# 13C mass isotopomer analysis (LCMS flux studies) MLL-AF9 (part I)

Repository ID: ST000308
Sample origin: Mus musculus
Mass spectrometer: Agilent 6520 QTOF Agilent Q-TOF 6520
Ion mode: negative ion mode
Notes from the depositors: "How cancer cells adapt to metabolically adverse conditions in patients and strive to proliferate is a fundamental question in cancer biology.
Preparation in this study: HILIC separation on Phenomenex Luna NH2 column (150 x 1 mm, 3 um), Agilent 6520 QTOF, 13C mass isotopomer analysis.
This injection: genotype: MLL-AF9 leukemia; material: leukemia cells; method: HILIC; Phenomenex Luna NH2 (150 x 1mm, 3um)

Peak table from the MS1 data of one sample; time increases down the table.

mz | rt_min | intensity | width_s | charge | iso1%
779.583 | 32.11 | 1.4e3 | 24 | - | -
347.088 | 32.13 | 2.0e3 | 91 | - | -
848.578 | 32.15 | 1.8e3 | 46 | - | -
543.102 | 32.15 | 1.3e3 | 192 | - | -
764.577 | 32.16 | 2.7e3 | 132 | - | -
330.082 | 32.16 | 1.5e3 | 11 | - | -
389.116 | 32.18 | 1.6e3 | 15 | - | -
276.049 | 32.18 | 1.3e3 | 135 | - | -
445.230 | 32.20 | 2.1e3 | 37 | - | -
328.032 | 32.20 | 1.4e3 | 30 | - | -
776.574 | 32.21 | 1.2e3 | 4 | - | -
444.237 | 32.23 | 1.7e3 | 91 | - | -
328.030 | 32.25 | 1.5e3 | 11 | - | -
467.140 | 32.26 | 1.4e3 | 15 | - | -
359.113 | 32.28 | 1.8e3 | 33 | - | -
765.581 | 32.30 | 1.4e3 | 50 | - | -
736.528 | 32.31 | 3.2e3 | 100 | - | -
516.152 | 32.33 | 1.6e3 | 71 | - | -
326.034 | 32.36 | 3.2e3 | 113 | - | -
331.100 | 32.36 | 1.8e3 | 43 | - | -
265.144 | 32.36 | 1.2e3 | 18 | - | -
330.918 | 32.40 | 1.7e3 | 158 | - | -
466.124 | 32.43 | 2.6e3 | 10 | - | -
261.055 | 32.43 | 2.1e3 | 60 | - | -
466.171 | 32.43 | 1.8e3 | 10 | - | -
312.907 | 32.45 | 1.6e3 | 114 | - | -
828.588 | 32.46 | 2.0e3 | 118 | - | -
737.533 | 32.46 | 1.8e3 | 91 | - | -
572.480 | 32.46 | 1.4e3 | 66 | - | -
997.021 | 32.48 | 1.7e3 | 9 | - | -
467.134 | 32.48 | 1.3e3 | 14 | - | -
445.130 | 32.50 | 2.9e3 | 274 | - | -
519.270 | 32.50 | 1.8e3 | 37 | 1 | 39
467.143 | 32.50 | 1.4e3 | 10 | - | -
199.169 | 32.50 | 1.3e3 | 87 | - | -
261.055 | 32.51 | 2.6e3 | 29 | - | -
445.226 | 32.55 | 2.1e3 | 10 | - | -
388.131 | 32.56 | 1.8e3 | 84 | - | -
211.079 | 32.56 | 1.6e3 | 27 | - | -
257.923 | 32.58 | 1.5e3 | 41 | - | -
